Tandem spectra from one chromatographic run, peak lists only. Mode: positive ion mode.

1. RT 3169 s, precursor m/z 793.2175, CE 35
271.0596;89%
433.1257;10%
475.2184;4%
519.1045;100%
545.2255;6%

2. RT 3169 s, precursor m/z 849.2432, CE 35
271.0737;39%
272.1154;34%
433.1587;7%
434.2155;7%
519.1139;72%
520.1967;98%
548.1633;3%
565.5339;7%
566.2747;7%
584.0651;13%
788.0256;44%
806.2533;3%
814.0923;7%
832.2019;100%

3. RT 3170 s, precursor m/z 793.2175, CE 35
271.0544;87%
272.1783;54%
433.1406;5%
434.0655;11%
519.0845;56%
520.0990;100%
546.2697;6%
708.2158;5%
776.2508;7%

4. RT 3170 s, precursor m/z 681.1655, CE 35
286.1200;7%
301.1108;100%
322.9664;5%
341.1691;3%
367.0400;5%
380.9753;5%
385.2694;5%
425.0236;8%
463.1990;4%
469.1144;3%
549.0625;49%
595.1391;5%

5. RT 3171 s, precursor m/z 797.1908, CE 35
261.1215;3%
271.0696;53%
433.1511;6%
519.0790;100%
549.1694;5%
651.2830;4%

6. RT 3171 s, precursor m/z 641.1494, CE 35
261.0532;4%
303.1342;94%
304.1760;3%
321.3984;5%
339.0494;100%
345.1050;87%
381.0662;8%
411.2543;15%
417.3248;8%
429.1718;8%
465.2161;5%
469.3628;3%
503.1795;5%
508.0482;3%
552.0145;4%
555.2625;8%
596.8586;5%
597.4973;6%
605.3331;6%
609.2863;4%
623.0414;68%

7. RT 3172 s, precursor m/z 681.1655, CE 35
286.1499;10%
301.0481;100%
323.1858;4%
341.1746;4%
366.9703;6%
380.8752;6%
385.1561;6%
425.0389;7%
463.1116;4%
505.1033;4%
549.1100;53%
595.1440;7%

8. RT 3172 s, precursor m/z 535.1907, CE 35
271.0730;10%
287.1537;100%
304.0760;6%
309.1038;5%
319.3095;12%
329.4049;6%
335.1237;7%
371.0603;6%
410.8528;5%
421.4243;6%
431.1708;9%
441.3434;8%
449.3442;18%
460.1884;7%
469.4935;13%
473.0652;6%
491.1884;23%
503.0020;8%
503.8336;7%
517.3745;54%
518.2048;6%
525.8705;21%

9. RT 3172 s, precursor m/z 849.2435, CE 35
270.9884;38%
272.0702;26%
434.1357;5%
501.6589;4%
519.2114;70%
520.1444;78%
540.1867;3%
566.2039;11%
584.1125;10%
687.2226;3%
688.3494;3%
764.3274;4%
788.1393;28%
814.1403;11%
832.0873;100%

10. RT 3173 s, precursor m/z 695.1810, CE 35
299.0516;7%
315.1375;100%
447.1912;4%
563.0404;46%

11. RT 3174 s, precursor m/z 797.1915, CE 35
261.1878;4%
271.0597;56%
433.1151;6%
519.0840;100%
549.0584;6%
651.1868;4%

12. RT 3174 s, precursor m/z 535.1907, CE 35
263.1488;13%
265.0124;10%
271.1399;11%
287.1794;100%
309.3617;9%
313.1320;13%
353.2637;8%
367.1561;13%
373.3235;19%
405.1567;8%
423.4861;9%
449.0890;10%
452.8201;10%
489.4653;10%
491.2646;18%
498.1541;9%
507.3295;8%
516.7921;41%
517.4228;76%
518.2522;32%
519.3585;10%
520.3712;10%

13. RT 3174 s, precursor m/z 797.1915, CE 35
261.0836;3%
271.0782;62%
272.0803;34%
433.1298;7%
434.0991;4%
519.0607;66%
520.1075;100%
550.2216;7%
652.1585;6%
712.0456;4%

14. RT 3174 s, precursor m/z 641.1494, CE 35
210.2386;4%
303.1846;100%
320.9682;9%
339.1507;91%
345.1403;55%
411.1700;19%
429.3008;5%
433.7689;3%
447.2390;6%
503.2072;8%
507.9655;4%
521.2858;6%
550.8669;3%
587.1425;6%
596.3912;3%
597.3068;4%
605.0938;10%
607.9591;3%
609.4674;6%
611.1748;5%
622.4919;25%
623.3387;35%

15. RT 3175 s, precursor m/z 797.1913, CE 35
261.0378;4%
271.0381;61%
433.1434;6%
519.1520;100%
549.1310;5%
651.0965;5%

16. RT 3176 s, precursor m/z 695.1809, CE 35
299.0967;6%
315.1174;100%
447.1821;4%
563.0621;46%

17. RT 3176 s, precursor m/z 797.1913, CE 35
261.0591;4%
271.0228;62%
272.0893;33%
433.0229;4%
434.0911;5%
519.1394;77%
520.0629;100%
549.1104;4%
550.2493;7%
652.1706;5%
711.9247;4%

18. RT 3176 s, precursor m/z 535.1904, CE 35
219.2677;6%
263.3138;13%
278.9828;6%
287.1329;57%
345.1002;6%
355.2206;5%
368.3690;8%
405.1561;5%
411.0331;10%
435.4103;6%
449.1103;9%
452.6568;6%
460.0920;8%
463.2049;6%
472.8571;9%
503.3748;6%
506.1032;9%
508.5157;8%
516.7391;32%
517.3639;100%
518.2178;21%
521.1638;6%

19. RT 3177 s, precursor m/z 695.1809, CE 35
299.0986;8%
300.1661;3%
315.1286;100%
316.1279;18%
447.1888;6%
563.0836;52%
564.0913;17%

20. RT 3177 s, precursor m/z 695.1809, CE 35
299.1242;6%
315.1310;100%
447.1504;4%
563.0347;46%

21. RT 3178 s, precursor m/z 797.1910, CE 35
261.1671;4%
271.0100;60%
272.1569;34%
433.1952;5%
434.1899;5%
519.1066;65%
520.0965;100%
549.2990;4%
550.2628;6%
652.2025;5%

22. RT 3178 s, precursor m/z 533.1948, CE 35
186.8799;8%
261.2673;7%
270.9889;100%
284.8336;21%
333.3384;9%
353.2405;6%
379.1576;5%
402.8082;6%
427.4207;6%
447.0869;6%
451.0780;5%
467.1512;5%
469.4897;6%
470.8579;14%
472.9564;5%
489.4081;13%
500.3121;9%
503.2298;6%
505.2729;7%
515.3461;49%
516.3865;8%
523.6422;12%

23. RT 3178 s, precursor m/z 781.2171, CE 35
258.1245;4%
286.1542;8%
301.0897;77%
463.1857;9%
505.1766;4%
533.1241;5%
549.1098;100%
695.2387;4%

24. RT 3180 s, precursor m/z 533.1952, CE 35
207.1216;30%
245.2898;17%
261.0374;12%
263.2753;12%
267.0564;15%
271.1206;100%
285.0741;22%
352.0272;22%
357.4037;15%
395.3588;14%
397.2342;10%
402.9600;15%
409.1689;13%
412.9736;9%
426.8187;9%
458.4717;12%
473.3605;12%
514.2867;25%
515.1420;78%
516.5527;15%
523.6591;22%
524.5090;41%

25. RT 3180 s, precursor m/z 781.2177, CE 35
258.1788;5%
286.1564;9%
301.0928;82%
463.0977;8%
505.1788;4%
533.1826;4%
549.0856;100%
694.9648;4%

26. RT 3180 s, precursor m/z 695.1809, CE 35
299.0610;6%
315.1294;100%
316.1842;24%
447.1752;5%
563.0601;45%
564.1234;21%
609.0573;3%

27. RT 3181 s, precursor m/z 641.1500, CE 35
265.1802;5%
301.3069;4%
303.1306;100%
339.0749;86%
345.0547;76%
381.1257;8%
411.1191;19%
429.1545;9%
446.9878;5%
464.9593;5%
467.2399;6%
488.3596;5%
489.4178;4%
511.0392;6%
516.5901;4%
587.0948;13%
591.2393;5%
597.3259;9%
605.2908;7%
614.7977;4%
622.2311;15%
623.1492;49%

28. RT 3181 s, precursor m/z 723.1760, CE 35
258.1140;5%
286.1363;15%
301.0478;100%
549.0683;17%
637.0731;10%

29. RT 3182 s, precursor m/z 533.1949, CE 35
165.8635;11%
261.1630;27%
263.0583;10%
271.1216;100%
311.2932;11%
371.3521;17%
390.4760;24%
401.4790;13%
403.1126;13%
423.2776;11%
433.3435;12%
440.1716;12%
471.2882;11%
472.8462;17%
487.2245;18%
489.3529;43%
490.4897;12%
505.0924;11%
514.7241;39%
515.4090;43%
523.5707;15%
528.3621;35%

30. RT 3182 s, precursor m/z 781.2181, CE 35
258.1494;4%
286.0584;7%
301.1564;81%
463.0270;8%
505.2000;5%
533.3007;4%
549.1187;100%
695.0831;3%

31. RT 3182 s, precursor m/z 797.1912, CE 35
261.2249;5%
271.0739;60%
272.0566;39%
273.1288;19%
433.0171;4%
434.2562;5%
435.1649;4%
519.0744;38%
520.1315;74%
521.1324;100%
550.1469;3%
551.1268;4%
652.3191;3%
653.1841;5%
713.1492;4%
781.4098;4%

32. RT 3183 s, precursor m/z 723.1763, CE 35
258.0934;5%
286.0573;13%
301.0444;100%
549.1435;20%
637.2068;11%

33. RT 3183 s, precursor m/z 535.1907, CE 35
282.0842;19%
287.9627;81%
298.9471;17%
356.3807;14%
389.9448;19%
406.4311;25%
410.6655;24%
412.2460;14%
444.8752;31%
454.7494;63%
457.1926;15%
460.3953;25%
473.0631;15%
474.7374;76%
488.2686;29%
490.1625;15%
491.3412;26%
492.7248;17%
500.3340;13%
517.3438;28%
518.2770;100%
519.2717;41%

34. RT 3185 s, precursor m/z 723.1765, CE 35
258.2314;5%
286.1404;11%
301.0811;100%
549.1162;20%
637.1043;11%

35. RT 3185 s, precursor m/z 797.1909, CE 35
261.1450;4%
271.0766;51%
272.0559;39%
273.0297;17%
433.1550;3%
434.1040;6%
435.2097;5%
519.1245;40%
520.1575;68%
521.0997;100%
550.2598;4%
551.1866;5%
653.2108;4%
713.0840;4%
781.0778;5%

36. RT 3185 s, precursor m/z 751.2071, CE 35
271.0349;90%
286.1575;4%
301.1577;31%
433.1617;6%
463.0636;12%
475.0679;3%
503.1927;13%
519.1227;100%
589.2803;3%

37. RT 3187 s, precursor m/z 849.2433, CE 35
271.1002;51%
272.0071;26%
433.0445;4%
434.1032;4%
519.0963;69%
520.1011;100%
566.2369;10%
584.2347;5%
602.2700;4%
788.0477;30%
814.0870;7%
832.1400;70%

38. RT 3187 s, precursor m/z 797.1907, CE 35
271.1342;66%
272.0413;38%
273.0708;17%
432.9910;4%
434.0440;4%
519.2900;43%
520.1619;66%
521.0934;100%
550.2421;4%
551.2567;7%
653.0606;5%
713.1899;3%
781.4457;3%

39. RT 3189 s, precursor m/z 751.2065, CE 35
233.0534;5%
257.9698;4%
271.0240;92%
286.1306;7%
301.0678;83%
433.1038;5%
463.1292;37%
503.2568;14%
519.0718;100%
589.1766;10%
665.2034;3%
733.0956;7%

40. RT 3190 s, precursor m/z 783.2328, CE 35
271.0001;13%
301.3152;44%
302.1541;33%
303.1464;33%
465.1584;25%
498.6091;14%
506.0288;14%
516.9471;40%
519.1293;17%
535.1320;51%
549.1802;39%
550.1815;66%
551.0565;100%
557.1712;13%
574.8057;29%
579.2448;13%
593.0439;14%
606.4573;12%
722.6175;12%
746.8746;19%
764.3937;27%
765.2393;30%

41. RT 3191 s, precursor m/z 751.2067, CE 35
233.0755;5%
258.0583;6%
271.0170;95%
286.0669;10%
301.0840;93%
313.2341;3%
433.0728;5%
463.1493;41%
503.1087;19%
519.0776;100%
589.2690;9%
665.1259;5%
732.3807;3%
733.2509;5%

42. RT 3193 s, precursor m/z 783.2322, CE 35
271.1757;17%
301.0322;43%
303.1126;31%
345.1834;24%
403.0440;19%
498.9451;50%
517.3289;26%
518.8379;19%
534.9572;50%
540.7546;26%
549.3441;20%
550.2256;31%
551.1224;68%
556.6978;17%
592.8560;17%
629.1667;17%
651.0977;16%
728.5602;16%
729.2040;23%
738.7482;18%
747.0944;16%
764.9788;100%

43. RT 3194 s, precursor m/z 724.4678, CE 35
286.0223;12%
287.1115;10%
301.1268;100%
302.1910;89%
309.0742;15%
323.1026;21%
341.2643;19%
367.0641;25%
381.0863;10%
385.1691;26%
410.8712;25%
425.1324;33%
429.2222;19%
441.0491;20%
442.2982;7%
468.9774;34%
473.3872;8%
513.0829;9%
549.9308;29%
638.0551;14%
688.7296;10%
706.1415;23%

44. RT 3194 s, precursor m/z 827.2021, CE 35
271.0885;91%
291.0502;4%
301.1714;20%
313.0359;4%
403.1360;4%
433.1411;3%
519.0552;100%
549.1249;22%
579.0971;22%
808.6834;4%
809.4184;7%

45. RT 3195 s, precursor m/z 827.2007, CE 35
271.0949;100%
291.2499;7%
301.1245;11%
309.0304;4%
313.2353;3%
519.0594;94%
549.0682;30%
579.1547;21%
809.1456;10%

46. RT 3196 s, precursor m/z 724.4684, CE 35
265.0970;11%
278.9119;12%
287.1211;8%
301.1071;100%
302.1587;86%
309.0938;22%
323.0587;31%
341.2891;12%
367.1063;39%
380.9535;30%
385.2407;22%
411.0874;28%
424.9666;39%
429.2492;12%
441.0693;24%
454.9781;8%
469.0164;23%
473.1988;7%
513.2271;10%
550.2451;14%
601.2214;11%
706.0899;20%

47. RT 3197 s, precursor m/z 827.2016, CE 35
271.0504;84%
291.0648;7%
301.1118;17%
308.9552;4%
313.2943;6%
323.0984;3%
403.2235;4%
433.2175;3%
463.1837;5%
519.1774;100%
549.0980;30%
561.0907;4%
579.1324;14%
809.2487;10%

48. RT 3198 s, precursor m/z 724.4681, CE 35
234.8739;12%
259.1995;13%
286.1046;20%
287.1495;19%
301.1010;100%
302.1102;65%
309.0558;20%
323.0474;15%
327.2963;15%
341.1277;19%
366.3472;12%
367.0923;54%
381.1062;19%
385.0889;20%
411.1148;33%
424.9058;24%
429.1154;14%
440.9461;15%
455.2391;14%
468.8880;37%
688.3961;12%
709.0137;14%

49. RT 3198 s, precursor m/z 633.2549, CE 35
597.3057;21%
615.2567;100%

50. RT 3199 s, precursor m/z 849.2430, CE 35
271.0163;56%
433.1246;6%
519.1422;100%
565.1721;3%
583.2092;7%
601.1016;4%
687.2216;6%
787.0909;11%
813.1643;4%
831.0530;53%

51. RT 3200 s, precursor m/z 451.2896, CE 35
228.1784;13%
244.7867;15%
264.1154;8%
270.9932;12%
273.3307;19%
287.1297;20%
289.3134;10%
317.3714;12%
326.1237;16%
349.1611;13%
366.1259;17%
377.2781;9%
378.1093;32%
393.3418;47%
401.3706;17%
403.2635;10%
407.3217;30%
415.1564;58%
419.9340;9%
433.4475;100%
435.1007;23%
442.2932;10%

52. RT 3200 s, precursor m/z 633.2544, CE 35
597.3761;23%
615.2187;100%

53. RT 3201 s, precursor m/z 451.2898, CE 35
167.1824;6%
217.2472;5%
268.1487;14%
273.1807;8%
283.1169;7%
289.1682;6%
317.2053;27%
326.9844;18%
333.8177;10%
347.1936;9%
364.3029;6%
366.3167;11%
376.7748;7%
383.1288;16%
388.8900;9%
391.0306;8%
407.1319;100%
415.1393;18%
433.1703;95%
435.3971;5%
436.3431;8%
442.3583;17%

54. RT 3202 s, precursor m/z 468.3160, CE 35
150.0314;6%
171.1407;6%
180.9635;6%
227.2836;6%
233.2112;15%
244.0975;10%
282.2588;7%
289.3002;7%
297.0790;6%
303.2136;82%
315.2435;10%
319.0627;9%
346.2210;13%
395.2451;8%
403.7148;27%
424.0823;28%
432.3791;11%
437.4223;10%
447.2346;7%
450.2105;100%
451.3245;16%
454.8405;6%

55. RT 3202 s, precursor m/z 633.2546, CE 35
597.3659;23%
615.1989;100%

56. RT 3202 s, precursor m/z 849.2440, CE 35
271.0724;58%
433.0490;7%
519.1778;100%
565.0608;5%
583.1871;8%
601.2509;4%
673.1075;3%
687.2867;5%
787.1378;12%
830.9916;34%

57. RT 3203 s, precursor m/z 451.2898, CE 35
149.1349;19%
180.0764;12%
265.0928;16%
267.1625;26%
270.9690;15%
273.1273;13%
301.1095;13%
321.2526;15%
326.6843;19%
331.3898;19%
355.1872;21%
379.4091;21%
389.3479;16%
393.0051;29%
407.2303;96%
408.2391;23%
420.2889;15%
421.2516;20%
423.1716;37%
433.1621;100%
435.7826;25%
437.1931;13%

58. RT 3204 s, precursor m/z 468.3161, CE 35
151.0818;12%
161.0255;9%
261.2030;20%
270.0910;18%
278.1030;14%
289.2570;10%
296.9864;13%
299.1359;8%
303.2525;100%
312.0643;10%
390.2397;15%
400.3836;19%
405.9478;21%
413.3098;9%
419.3591;9%
422.4838;17%
424.0261;18%
431.3738;15%
432.4972;9%
441.0711;21%
450.3443;83%
454.1814;13%

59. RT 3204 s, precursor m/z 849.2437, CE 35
271.0543;55%
433.1293;8%
475.0835;4%
519.1746;100%
565.1140;4%
583.0973;5%
601.3979;5%
787.0335;12%
813.1821;3%
831.0858;38%

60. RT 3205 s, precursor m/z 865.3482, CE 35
271.0030;100%
283.0010;8%
378.9745;12%
395.4437;8%
432.9930;32%
467.0898;8%
518.9563;7%
520.1905;6%
521.0370;8%
535.0879;13%
577.0841;7%
599.4770;20%
605.0687;14%
685.2047;26%
689.5147;11%
703.6070;15%
711.3094;9%
712.5472;11%
818.8434;7%
821.4089;10%
829.1318;19%
846.9732;67%

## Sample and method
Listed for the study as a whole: Petroselinum crispum, blank sample
MS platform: LTQ-FT (Thermo Fisher Scientific)
This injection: cultivar: Paramount; tissue: shoot; treatment: greenhouse grown, 34S labeled; organism: Petroselinum crispum
Data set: LC-MS analysis of parsley
Accession: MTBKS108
